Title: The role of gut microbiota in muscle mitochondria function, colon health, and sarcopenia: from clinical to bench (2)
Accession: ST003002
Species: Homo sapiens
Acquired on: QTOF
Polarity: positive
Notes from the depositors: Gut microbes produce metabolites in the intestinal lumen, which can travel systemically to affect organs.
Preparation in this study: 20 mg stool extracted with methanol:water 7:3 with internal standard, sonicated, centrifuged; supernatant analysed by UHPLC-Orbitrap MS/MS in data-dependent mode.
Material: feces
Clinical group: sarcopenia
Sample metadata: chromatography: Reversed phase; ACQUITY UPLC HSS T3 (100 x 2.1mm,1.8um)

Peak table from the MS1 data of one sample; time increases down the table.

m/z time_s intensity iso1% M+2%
313.237 398 6.5e2 - -
406.331 398 5.7e2 - -
109.101 398 5.4e2 - -
353.230 399 1.3e3 - -
211.169 399 7.1e2 - -
193.159 399 6.2e2 - -
175.148 399 6.1e2 - -
279.093 399 3.8e2 - -
611.343 399 9.6e2 44 -
438.299 399 6.9e2 - -
81.070 399 5.9e2 - -
467.299 400 2.8e2 - -
319.302 400 3.5e2 - -
456.368 401 8.2e2 - -
262.981 401 5.8e2 - -
495.330 401 2.7e2 - -
158.154 401 6.6e2 - -
535.323 401 3.9e2 - -
597.354 401 2.9e2 - -
519.414 402 5.2e2 - -
291.194 402 3.7e2 - -
239.163 402 3.5e2 - -
541.396 403 5.1e2 - -
479.336 403 3.5e2 - -
625.358 404 1.3e3 37 -
557.391 404 7.1e2 - -
299.269 404 5.1e2 - -
535.410 404 3.5e2 - -
347.188 404 2.9e2 - -
88.048 404 2.4e2 - -
390.300 405 1.5e3 25 -
412.282 405 7.7e2 - -
450.237 405 4.2e2 - -
209.153 405 3.2e2 - -
441.276 405 5.5e2 - -
240.988 405 3.2e2 - -
107.967 406 3.2e2 - -
453.336 406 1.7e3 37 -
527.314 406 7.6e2 - -
417.314 406 5.9e2 - -
305.172 406 3.6e2 - -
547.359 408 3.6e2 - -
316.284 408 3.3e2 - -
421.255 408 2.9e2 - -
535.270 408 3.9e2 - -
539.381 409 1.7e3 39 -
517.399 409 1.4e3 34 -
493.314 409 3.7e2 - -
523.361 409 3.4e2 - -
347.183 409 3.0e2 - -
543.327 410 2.8e2 - -
263.162 411 4.7e2 - -
529.889 412 4.1e2 - -
394.343 412 5.6e2 - -
97.065 412 4.9e2 - -
340.263 412 3.9e2 - -
109.065 412 3.7e2 - -
360.238 412 2.6e2 - -
291.229 413 1.5e3 - -
225.148 413 4.2e2 - -
351.214 413 8.2e2 - -
335.219 413 7.3e2 - -
515.382 414 2.9e2 - -
333.203 414 9.1e2 - -
659.410 414 4.7e2 - -
319.190 414 4.0e2 - -
401.281 414 3.9e2 - -
385.378 415 8.6e2 - -
346.258 415 8.2e2 - -
277.179 415 7.1e2 - -
441.272 415 5.7e2 - -
335.183 415 4.7e2 - -
365.193 415 3.4e2 - -
419.289 415 4.8e2 - -
107.966 415 3.3e2 - -
437.301 416 4.2e2 - -
459.282 416 5.8e2 - -
364.269 416 4.2e2 - -
221.153 416 3.7e2 - -
296.229 416 2.8e2 - -
293.210 417 1.1e3 - -
328.248 417 8.2e2 - -
533.343 417 5.0e2 - -
283.189 417 3.1e2 - -
507.292 417 3.1e2 - -
240.987 417 2.7e2 - -
561.337 417 4.1e2 - -
239.163 417 3.3e2 - -
526.430 417 2.7e2 - -
313.251 418 9.1e2 - -
421.346 418 5.9e2 - -
491.297 418 4.8e2 - -
484.363 418 3.6e2 - -
573.344 418 3.3e2 - -
463.265 418 2.8e2 - -
410.326 418 6.7e2 - -
535.323 418 3.9e2 - -
543.328 418 3.5e2 - -
515.297 418 3.5e2 - -
489.355 418 2.8e2 - -
505.276 418 2.4e2 - -
523.361 419 4.2e2 - -
489.281 419 3.7e2 - -
311.221 419 6.4e2 - -
493.314 419 4.6e2 - -
505.351 419 2.8e2 - -
545.343 420 6.5e2 - -
413.266 420 5.9e2 - -
549.341 420 4.1e2 - -
517.348 420 3.2e2 - -
437.337 420 8.2e2 - -
459.318 420 5.9e2 - -
473.286 420 3.7e2 - -
275.199 420 3.6e2 - -
457.330 420 2.4e2 - -
387.300 421 8.9e2 - -
521.345 421 2.9e2 - -
427.293 421 7.3e2 - -
438.300 421 5.4e2 - -
289.191 422 6.5e2 - -
591.316 423 3.6e2 - -
533.308 423 5.0e2 - -
401.280 423 4.5e2 - -
717.452 423 3.4e2 - -
535.269 423 3.3e2 - -
508.254 424 6.8e2 - -
495.330 424 3.5e2 - -
615.313 424 4.0e2 - -
655.274 425 7.6e2 - -
475.340 425 5.2e2 - -
563.354 425 4.3e2 - -
611.342 425 4.0e2 - -
89.060 425 3.0e2 - -
253.216 425 6.1e2 - -
479.335 425 4.1e2 - -
157.974 425 2.9e2 - -
189.091 426 1.1e3 - -
621.328 426 4.6e2 - -
617.329 427 1.5e3 36 -
447.319 428 1.6e3 21 -
635.315 428 1.0e3 33 -
470.383 428 8.1e2 - -
305.185 428 5.8e2 - -
583.347 428 4.7e2 - -
180.102 429 1.5e3 - -
478.241 432 4.8e2 - -
255.195 432 4.3e2 - -
307.190 432 3.1e2 - -
81.070 432 3.6e2 - -
95.085 432 3.4e2 - -
591.316 432 3.0e2 - -
288.290 433 6.6e2 - -
533.343 433 5.9e2 - -
491.298 433 4.9e2 - -
520.332 433 3.6e2 - -
497.349 433 3.1e2 - -
475.339 433 3.1e2 - -
537.338 433 2.9e2 - -
429.239 433 7.6e2 - -
563.354 433 6.9e2 - -
349.198 433 3.3e2 - -
373.273 434 1.2e3 - -
493.314 434 5.8e2 - -
561.338 434 4.0e2 - -
355.262 434 3.4e2 - -
457.330 434 2.7e2 - -
533.308 434 7.5e2 - -
423.319 434 6.2e2 - -
447.272 434 5.4e2 - -
545.343 434 5.3e2 - -
543.328 434 3.1e2 - -
515.297 435 4.0e2 - -
364.269 435 3.5e2 - -
463.264 435 2.9e2 - -
411.271 435 6.3e2 - -
343.332 435 3.6e2 - -
157.974 436 3.6e2 - -
449.287 436 3.2e2 - -
158.997 436 4.9e2 - -
511.339 437 1.6e3 - -
104.993 437 5.4e2 - -
459.262 437 4.1e2 - -
369.224 437 3.4e2 - -
180.978 437 1.3e3 - -
529.889 437 4.0e2 - -
291.170 438 5.7e2 - -
453.335 438 4.9e2 - -
258.279 438 4.8e2 - -
275.200 439 4.6e2 - -
228.196 439 3.5e2 - -
390.357 439 8.6e2 - -
475.303 439 4.8e2 - -
374.304 439 4.1e2 - -
392.315 440 7.1e2 - -
414.298 440 5.2e2 - -
535.270 440 4.0e2 - -
526.430 440 2.6e2 - -
237.184 440 2.4e2 - -
531.364 440 3.7e2 - -
356.294 440 3.6e2 - -
307.189 440 3.4e2 - -
297.243 440 3.3e2 - -
119.085 441 8.3e2 - -
453.166 441 4.7e2 - -
107.966 441 3.3e2 - -
437.193 441 1.6e3 22 -
432.238 441 8.4e2 - -
718.334 444 3.7e2 - -
299.257 444 2.9e2 - -
459.263 444 4.7e2 - -
593.329 444 2.8e2 - -
338.967 445 4.5e2 - -
327.008 445 3.8e2 - -
300.290 445 3.3e2 - -
504.367 446 8.0e2 - -
484.362 446 5.5e2 - -
521.344 446 6.7e2 - -
509.320 446 5.8e2 - -
495.330 446 5.6e2 - -
487.341 446 4.9e2 - -
329.005 446 4.1e2 - -
513.345 446 3.8e2 - -
561.338 447 4.2e2 - -
449.287 447 3.3e2 - -
461.330 447 2.9e2 - -
489.318 447 2.7e2 - -
415.282 447 7.3e2 - -
375.289 447 4.8e2 - -
438.359 447 2.9e2 - -
89.060 447 2.9e2 - -
487.266 447 2.9e2 - -
517.349 448 1.0e3 - -
535.323 448 9.0e2 - -
807.571 448 8.3e2 - -
547.359 448 5.7e2 - -
512.342 448 5.2e2 - -
537.338 448 3.8e2 - -
489.282 448 3.6e2 - -
472.273 448 3.1e2 - -
519.328 448 1.2e3 35 -
517.313 448 1.1e3 30 -
531.291 448 8.1e2 - -
491.297 448 4.1e2 - -
465.281 448 4.0e2 - -
475.303 448 3.9e2 - -
501.318 448 3.5e2 - -
531.328 449 4.8e2 - -
477.320 449 4.6e2 - -
81.070 449 4.2e2 - -
457.330 449 4.2e2 - -
417.336 449 4.1e2 - -
443.309 449 3.9e2 - -
515.297 449 3.7e2 - -
279.232 449 3.1e2 - -
221.153 449 2.9e2 - -
581.238 449 5.1e2 - -
399.325 449 3.5e2 - -
269.211 450 1.1e3 - -
459.346 450 5.2e2 - -
518.353 450 3.7e2 - -
291.193 451 8.2e2 - -
307.189 451 3.1e2 - -
157.974 451 2.7e2 - -
593.330 451 3.5e2 - -
475.340 451 3.0e2 - -
281.247 452 6.5e2 - -
251.200 452 6.1e2 - -
479.336 452 3.9e2 - -
441.335 452 3.9e2 - -
297.242 452 3.7e2 - -
536.326 452 3.1e2 - -
497.346 452 5.0e2 - -
447.318 452 3.6e2 - -
358.282 453 4.3e2 - -
473.287 453 9.4e2 - -
433.294 453 4.4e2 - -
300.290 453 3.4e2 - -
425.277 454 1.6e3 35 -
451.304 454 5.2e2 - -
751.510 455 1.6e3 48 -
659.411 455 1.1e3 38 -
768.535 455 9.3e2 - -
407.302 455 4.7e2 - -
421.317 455 7.2e2 - -
130.159 456 4.1e2 - -
406.330 456 3.3e2 - -
438.351 456 2.6e2 - -
338.967 456 3.8e2 - -
457.303 457 1.1e3 - -
861.499 458 7.6e2 - -
605.396 459 8.2e2 93 -
449.335 459 8.2e2 - -
426.261 459 5.1e2 - -
309.258 459 1.7e3 27 -
337.252 459 7.2e2 - -
526.431 459 3.0e2 - -
882.501 460 1.1e3 - -
904.491 460 6.6e2 47 -
514.217 460 5.9e2 - -
862.501 460 3.7e2 85 -
825.522 460 3.6e2 - -
511.339 461 1.4e3 30 -
498.243 461 1.1e3 26 -
533.310 461 2.5e2 - -
555.412 462 7.5e2 - -
357.347 462 6.2e2 - -
533.431 462 6.2e2 - -
851.395 463 1.6e3 51 -
460.269 463 9.7e2 31 -
91.055 463 8.8e2 - -
473.265 463 7.7e2 - -
846.441 463 7.6e2 - -
107.086 463 6.5e2 - -
446.254 463 5.7e2 - -
295.117 463 5.4e2 - -
397.199 463 4.6e2 - -
158.997 463 3.8e2 - -
925.540 464 5.0e2 - -
569.308 465 1.6e3 34 -
338.967 465 3.9e2 - -
825.452 465 4.2e2 - -
637.369 466 4.4e2 - -
130.159 466 4.0e2 - -
533.308 466 3.7e2 - -
417.311 467 4.6e2 - -
473.286 467 3.2e2 - -
859.567 467 1.3e3 50 -
884.486 467 1.3e3 52 29
457.303 467 1.2e3 - -
435.323 467 6.7e2 - -
496.227 467 5.7e2 - -
466.352 468 1.3e3 29 -
471.308 468 3.8e2 - -
561.338 468 3.6e2 - -
519.328 468 1.1e3 28 -
449.327 468 4.7e2 - -
431.315 468 3.4e2 - -
445.303 469 1.2e3 - -
353.316 469 8.6e2 - -
251.200 469 6.6e2 - -
302.305 469 1.0e3 - -
365.352 469 5.2e2 - -
423.322 469 4.8e2 - -
479.335 469 4.3e2 - -
491.296 469 3.1e2 - -
337.235 470 1.1e3 - -
533.342 470 3.1e2 - -
328.247 470 4.2e2 - -
437.341 471 1.4e3 33 -
429.202 471 5.0e2 - -
95.085 471 3.5e2 - -
480.211 471 8.4e2 - -
293.210 471 7.1e2 - -
269.211 471 6.9e2 - -
731.432 471 5.3e2 - -
419.330 471 4.5e2 - -
333.203 472 6.4e2 - -
291.194 472 7.4e2 - -
373.274 472 6.1e2 - -
309.205 472 4.7e2 - -
405.311 474 7.3e2 - -
346.258 474 4.6e2 - -
445.303 474 1.3e3 - -
423.322 474 7.0e2 - -
517.385 475 7.6e2 - -
351.214 475 6.9e2 - -
240.987 475 3.6e2 - -
209.153 475 1.6e3 - -
256.964 475 1.3e3 - -
411.271 475 6.1e2 - -
515.297 475 3.1e2 - -
101.950 476 1.1e3 - -
504.367 476 8.4e2 - -
119.085 477 9.2e2 - -
453.166 477 7.3e2 - -
925.540 477 3.7e2 - -
487.342 477 3.5e2 - -
549.342 477 6.6e2 - -
281.247 478 1.2e3 - -
81.070 478 4.1e2 - -
473.361 479 1.3e3 35 -
425.340 479 5.0e2 - -
529.889 479 4.5e2 - -
409.342 479 4.5e2 - -
205.143 479 7.2e2 - -
89.060 479 3.4e2 - -
435.320 479 3.3e2 - -
512.342 480 4.5e2 - -
158.997 480 3.1e2 - -
561.337 480 3.0e2 - -
321.240 480 5.9e2 - -
518.349 481 5.3e2 - -
596.351 481 2.5e2 - -
511.338 482 1.2e3 - -
462.258 482 9.2e2 - -
531.328 482 7.7e2 45 -
311.221 482 5.3e2 - -
435.322 483 3.7e2 - -
335.219 483 6.5e2 - -
475.303 483 4.8e2 - -
